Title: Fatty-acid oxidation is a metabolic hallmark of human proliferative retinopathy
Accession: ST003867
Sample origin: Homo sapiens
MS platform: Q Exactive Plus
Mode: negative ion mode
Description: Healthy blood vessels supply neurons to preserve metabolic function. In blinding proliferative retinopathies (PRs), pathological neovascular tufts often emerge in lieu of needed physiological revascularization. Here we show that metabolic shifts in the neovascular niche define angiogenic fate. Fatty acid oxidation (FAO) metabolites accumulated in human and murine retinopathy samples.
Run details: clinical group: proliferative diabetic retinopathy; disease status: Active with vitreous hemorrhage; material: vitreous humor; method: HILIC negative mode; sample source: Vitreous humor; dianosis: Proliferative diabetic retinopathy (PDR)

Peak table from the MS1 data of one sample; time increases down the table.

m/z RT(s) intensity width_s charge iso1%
141.011 271 9.3e5 4 - -
131.083 271 1.7e6 1 1 7
357.170 271 3.2e5 8 - -
424.260 271 1.6e5 2 - -
227.101 272 1.5e6 10 1 10
129.056 272 8.4e5 26 - -
257.070 272 5.7e5 24 - -
467.302 272 5.7e5 30 1 28
213.086 272 5.1e5 7 - -
187.022 272 3.3e5 5 - -
476.339 272 2.9e5 29 - -
175.051 272 2.4e5 7 - -
309.105 272 2.3e5 7 - -
469.288 272 1.7e5 5 - -
199.107 272 1.6e5 4 - -
249.977 272 1.4e5 3 - -
108.996 272 1.2e6 9 - -
307.115 272 1.6e5 5 - -
185.091 272 1.5e5 8 - -
580.387 272 1.5e5 6 - -
391.239 272 1.9e5 3 - -
390.255 272 5.5e5 31 - -
434.300 272 5.4e5 31 - -
414.254 272 2.5e5 15 - -
382.202 272 1.8e5 1 - -
464.310 272 1.4e5 4 - -
364.239 273 5.8e5 30 - -
617.350 273 3.1e5 4 - -
277.056 273 2.3e5 15 - -
304.170 273 1.6e5 7 - -
506.302 273 1.4e5 2 - -
510.295 273 1.4e5 4 - -
418.249 274 1.6e5 11 - -
131.083 275 1.3e6 1 - -
108.996 275 1.2e6 2 - -
212.067 275 2.8e5 10 - -
251.052 275 1.6e5 2 - -
321.197 275 1.3e5 4 - -
119.017 275 1.1e6 10 - -
101.024 275 8.6e5 2 - -
90.986 275 2.0e5 8 - -
123.012 275 1.6e5 14 - -
211.010 275 2.3e5 15 - -
142.023 276 1.6e5 1 - -
71.014 276 2.5e5 7 - -
175.035 276 2.7e5 9 - -
286.105 276 2.8e5 30 - -
233.046 276 2.1e5 8 - -
141.011 277 1.0e6 7 - -
129.056 277 8.2e5 4 - -
476.291 277 1.9e5 3 - -
451.090 277 1.7e5 2 - -
108.996 277 1.2e6 2 - -
493.318 277 7.1e5 27 1 32
117.001 277 3.6e5 18 - -
459.313 277 3.1e5 10 - -
450.276 277 1.8e5 4 - -
101.024 278 9.1e5 4 - -
194.057 278 5.8e5 31 - -
334.144 278 2.1e5 15 - -
212.089 278 1.3e5 8 - -
76.970 278 6.8e5 16 - -
195.058 278 1.5e5 6 - -
115.004 279 4.3e5 1 - -
71.014 279 3.1e5 3 - -
136.991 279 2.8e5 20 - -
220.065 279 2.8e5 24 - -
175.037 279 2.1e5 2 - -
157.033 279 2.0e5 17 - -
108.996 280 1.3e6 5 - -
116.027 280 1.6e5 16 - -
272.089 280 1.4e5 4 - -
208.073 280 1.2e6 32 1 16
200.989 280 1.0e6 17 - -
208.069 280 7.1e5 32 - -
155.035 280 7.1e5 5 1 15
211.064 280 6.8e5 30 - -
71.014 280 4.6e5 2 - -
142.023 280 1.7e5 2 - -
519.333 280 1.6e5 13 - -
87.009 281 1.1e6 2 - -
416.270 281 3.9e5 30 - -
174.059 281 3.3e5 32 - -
227.017 281 1.3e5 2 - -
141.012 281 9.4e5 11 - -
225.080 281 4.4e5 32 - -
142.998 281 3.1e5 2 - -
151.040 281 1.8e5 3 - -
235.064 281 1.4e5 4 - -
71.014 282 6.1e5 2 - -
177.040 282 1.5e6 30 - -
119.017 282 9.4e5 1 - -
147.030 282 7.1e5 2 - -
194.053 282 4.6e5 32 - -
144.006 282 2.5e5 4 - -
291.102 282 2.1e5 17 - -
202.054 282 2.0e5 2 - -
205.054 282 2.9e5 17 - -
299.063 282 2.1e5 16 - -
155.947 282 2.1e5 6 - -
301.096 282 1.7e5 15 - -
246.995 282 1.7e5 3 - -
285.047 283 1.1e6 14 - -
115.040 283 5.5e5 33 - -
255.233 283 3.7e5 112 - -
175.051 283 3.3e5 4 - -
267.036 283 2.2e5 14 - -
196.994 283 4.8e5 11 - -
351.094 283 1.7e5 11 - -
365.110 283 1.4e5 2 - -
147.030 283 1.1e6 1 - -
71.014 283 7.2e5 1 - -
187.973 283 6.4e5 10 1 19
514.303 283 1.4e5 2 - -
128.047 283 1.6e5 2 - -
129.056 284 9.1e5 12 - -
181.037 284 5.8e5 4 - -
246.940 284 2.0e5 5 - -
116.037 284 1.5e5 2 - -
101.024 284 1.5e6 6 1 7
108.996 284 1.4e6 6 - -
232.925 284 6.7e5 6 - -
218.006 284 2.0e5 15 - -
234.025 284 1.7e5 3 - -
147.030 284 1.3e6 3 1 7
76.970 284 9.6e5 7 - -
71.014 284 9.1e5 1 1 4
103.004 284 3.6e5 5 - -
193.036 284 2.5e5 4 - -
173.046 284 1.9e5 4 - -
75.009 284 1.6e5 3 - -
117.019 284 2.2e5 4 - -
175.016 285 1.0e6 5 - -
175.015 285 4.1e5 3 - -
131.035 285 2.1e5 2 - -
328.985 285 1.9e5 6 - -
286.974 285 1.6e5 2 - -
204.971 285 2.6e5 3 - -
135.030 285 1.5e6 3 - -
113.022 286 1.6e6 10 - -
176.984 286 6.2e5 16 - -
246.981 286 4.5e5 5 - -
110.992 286 3.9e5 4 - -
351.057 286 1.7e5 1 - -
158.993 286 1.5e5 1 - -
78.966 286 4.7e5 3 - -
105.019 286 3.8e5 5 - -
178.945 286 3.0e5 2 - -
122.022 286 3.0e5 8 - -
156.944 286 2.8e5 5 - -
287.052 286 2.8e5 3 - -
97.976 286 2.7e5 3 - -
83.014 286 2.2e5 10 - -
95.980 286 1.9e5 4 - -
410.988 286 1.3e5 2 - -
176.949 286 1.6e6 2 - -
156.997 286 8.0e5 4 - -
85.029 286 4.2e5 4 - -
111.020 286 3.0e5 3 - -
99.971 286 2.1e5 2 - -
177.949 286 1.7e5 2 - -
100.969 286 1.7e5 2 - -
71.014 286 8.2e5 6 - -
175.953 286 4.8e5 3 - -
198.990 286 1.5e5 1 - -
146.898 286 1.5e5 7 - -
189.969 286 1.4e5 3 - -
188.970 287 1.3e6 5 - -
287.043 287 3.4e5 3 - -
234.992 287 1.9e5 3 - -
142.999 287 1.1e6 6 1 4
141.012 287 7.1e5 11 - -
255.016 287 3.6e5 3 - -
154.999 287 1.8e5 3 - -
183.188 287 1.7e5 8 - -
151.026 287 3.8e5 5 - -
213.074 287 2.6e5 2 - -
222.998 287 2.5e5 16 - -
267.036 288 1.9e5 3 - -
175.060 288 2.6e5 3 - -
299.117 288 2.6e5 6 - -
157.033 288 1.8e5 3 - -
174.962 288 1.6e5 5 - -
73.029 289 2.4e5 21 - -
123.012 289 1.6e5 4 - -
334.145 289 1.4e5 2 - -
108.996 289 1.3e6 7 - -
467.303 289 1.9e5 2 - -
175.006 289 1.8e5 4 - -
132.996 289 1.7e5 4 - -
691.388 289 1.6e5 1 - -
112.988 289 5.2e5 5 - -
469.030 289 1.5e5 2 - -
293.789 290 1.4e5 7 - -
177.047 290 3.1e5 7 - -
212.089 290 1.5e5 3 - -
83.036 290 1.5e5 2 - -
155.002 290 1.3e6 23 - -
257.070 290 2.3e5 6 - -
175.010 291 2.6e5 2 - -
141.026 291 2.0e5 14 - -
212.067 291 2.9e5 3 - -
141.011 291 8.2e5 9 - -
306.027 291 2.5e5 2 - -
214.079 291 2.1e5 1 - -
174.059 291 1.5e5 5 - -
432.265 291 1.5e5 1 - -
190.036 291 1.4e6 10 - -
129.019 291 1.3e6 2 - -
160.912 291 1.2e6 8 - -
257.028 291 1.0e6 8 - -
257.046 291 4.5e5 13 - -
468.286 291 3.8e5 27 - -
205.036 291 3.7e5 9 - -
365.223 291 1.9e5 7 - -
408.284 291 1.4e5 2 - -
116.007 292 7.0e5 7 - -
102.020 292 6.9e5 8 - -
85.029 292 4.5e5 6 - -
169.018 292 2.4e5 17 - -
279.010 292 2.4e5 4 - -
492.286 292 1.4e5 1 - -
373.039 292 1.8e5 2 - -
691.388 292 1.5e5 2 - -
443.016 292 1.5e5 4 - -
234.992 292 2.3e5 3 - -
174.017 292 7.3e5 16 - -
214.082 292 2.4e5 4 - -
88.012 292 1.9e5 44 - -
141.001 292 1.5e5 3 - -
383.102 292 1.5e5 7 - -
129.019 293 1.4e6 4 - -
158.912 293 1.3e6 8 - -
71.014 293 9.2e5 5 - -
112.988 293 6.1e5 7 - -
361.013 293 4.8e5 7 - -
111.009 293 4.2e5 13 - -
197.007 293 3.2e5 10 - -
339.031 293 2.4e5 7 - -
449.292 293 2.1e5 7 - -
272.089 293 1.4e5 1 - -
212.065 293 3.5e5 9 - -
191.039 293 1.8e5 2 - -
72.993 293 1.4e5 2 - -
369.086 293 5.1e5 12 - -
351.057 293 1.6e5 2 - -
141.008 293 1.4e5 2 - -
85.029 294 4.2e5 2 - -
525.344 294 2.1e5 4 - -
118.015 294 1.8e5 1 - -
253.002 294 3.3e5 14 - -
178.033 294 2.1e5 14 - -
108.996 295 1.3e6 2 - -
127.004 295 2.3e5 3 - -
85.029 295 3.7e5 2 - -
175.050 295 2.9e5 2 - -
299.063 295 1.9e5 7 - -
142.999 296 5.2e5 2 - -
235.064 296 1.4e5 2 - -
175.098 296 1.9e5 12 - -
175.060 296 2.1e5 5 - -
83.014 296 1.5e5 2 - -
175.017 296 1.4e6 4 - -
537.343 296 3.2e5 10 - -
267.036 296 2.2e5 2 - -
71.014 297 6.7e5 3 - -
225.080 297 3.5e5 18 - -
351.094 297 2.6e5 8 - -
220.065 297 2.6e5 13 - -
205.054 297 2.4e5 8 - -
494.302 297 4.5e5 19 - -
141.026 297 2.0e5 10 - -
554.372 297 1.6e5 8 - -
313.042 297 1.5e5 1 - -
212.066 297 3.2e5 2 - -
117.001 298 3.5e5 21 - -
211.010 298 2.1e5 7 - -
177.040 298 1.3e6 21 - -
119.017 298 1.0e6 13 - -
200.989 298 9.7e5 16 - -
253.075 298 4.6e5 19 - -
215.074 298 3.3e5 197 - -
174.059 298 1.5e5 6 - -
476.291 298 1.4e5 4 - -
208.069 298 6.1e5 21 1 25
192.070 298 2.7e5 16 - -
525.344 298 1.9e5 2 - -
212.086 299 3.6e5 53 - -
285.047 299 1.2e6 24 - -
145.098 299 2.4e5 11 - -
157.033 299 2.1e5 4 - -
196.994 299 6.0e5 22 - -
71.014 299 4.9e5 1 - -
299.081 299 4.3e5 14 - -
174.041 299 2.1e5 12 - -
286.046 299 1.5e5 1 - -
123.012 299 1.5e5 7 - -
691.388 299 1.3e5 2 - -
309.083 299 1.3e5 2 - -
271.085 300 1.5e6 20 1 7
187.973 300 7.5e5 22 - -
211.065 300 6.7e5 20 - -
141.011 300 6.3e5 8 - -
194.053 300 4.4e5 19 - -
286.105 300 2.9e5 5 - -
267.091 300 1.8e5 10 - -
539.323 300 1.6e5 4 - -
194.979 300 1.5e5 5 - -
202.054 300 1.4e5 3 - -
108.996 300 1.4e6 2 - -
119.017 300 9.1e5 2 - -
301.096 300 2.0e5 10 - -
246.995 300 1.8e5 12 - -
291.102 300 1.7e5 4 - -
116.037 300 1.4e5 4 - -
76.970 300 1.0e6 3 - -
120.415 300 1.6e5 6 - -
83.036 300 1.4e5 3 - -
209.066 301 5.9e5 21 - -
179.056 301 2.3e5 19 - -
119.017 301 8.5e5 4 - -
212.065 301 3.3e5 6 - -
175.035 301 2.3e5 7 - -
108.996 302 1.4e6 2 - -
129.019 302 1.0e6 2 - -
76.970 302 9.9e5 2 - -
168.963 302 7.2e5 23 - -
131.035 302 2.3e5 3 - -
214.079 302 1.8e5 6 - -
246.981 302 2.5e5 31 - -
254.020 302 1.3e5 2 - -
115.004 303 1.5e6 3 - -
274.060 303 1.6e5 10 - -
215.033 303 1.4e5 8 - -
71.014 304 5.6e5 1 - -
141.011 304 5.1e5 2 - -
108.996 304 1.4e6 2 - -
101.024 304 1.4e6 14 - -
129.019 304 1.1e6 1 1 9
135.030 304 8.0e5 7 - -
163.025 304 5.6e5 48 - -
247.041 304 3.7e5 22 - -
98.972 305 1.6e6 2 - -
246.940 305 3.0e5 43 - -
175.036 305 2.2e5 10 - -
108.996 305 1.4e6 5 - -
76.970 305 1.2e6 4 - -
141.012 305 5.3e5 4 - -
212.065 305 4.3e5 15 - -
188.970 306 1.4e6 18 - -
71.014 306 6.3e5 2 - -
141.011 306 4.8e5 8 - -
129.019 307 1.4e6 2 - -
127.001 307 1.2e6 4 - -
175.052 307 1.8e5 2 - -
198.990 307 1.6e5 11 - -
189.969 307 1.4e5 8 - -
105.019 307 6.3e5 9 - -
71.014 307 5.9e5 1 - -
165.041 307 5.7e5 31 - -
287.043 307 3.7e5 16 - -
249.038 307 1.6e5 13 - -
255.016 307 3.5e5 14 - -
393.085 308 1.4e5 7 - -
173.017 309 2.0e5 3 - -
124.988 309 1.5e5 6 - -
115.004 309 5.2e5 4 - -
154.999 309 5.2e5 15 - -
85.029 309 2.4e5 3 - -
129.019 309 1.3e6 5 - -
127.001 309 1.1e6 2 - -
71.014 309 6.5e5 2 - -
173.001 309 1.7e5 4 - -
119.035 309 4.0e5 23 - -
100.497 310 1.8e5 11 - -
71.014 310 5.4e5 3 - -
175.953 310 5.5e5 14 - -
97.976 310 3.3e5 14 - -
212.089 310 1.4e5 13 - -
158.993 311 1.8e5 5 - -
145.014 311 6.0e5 2 - -
78.966 311 5.4e5 15 - -
190.965 311 3.0e5 10 - -
156.997 312 8.5e5 19 - -
178.945 312 4.5e5 7 - -
110.992 312 4.3e5 14 - -
141.012 312 4.2e5 4 1 6
177.949 312 2.4e5 11 - -
108.996 312 1.2e6 5 - -
99.971 312 3.1e5 9 - -
100.969 312 2.3e5 9 - -
167.013 312 2.0e5 2 - -
214.082 313 2.2e5 115 - -
115.040 313 4.1e5 24 - -
85.029 313 1.9e5 3 - -
135.030 313 8.3e5 19 - -
115.004 313 4.1e5 2 - -
146.046 314 1.4e5 4 - -
76.970 314 1.2e6 3 - -
335.050 314 6.8e5 6 - -
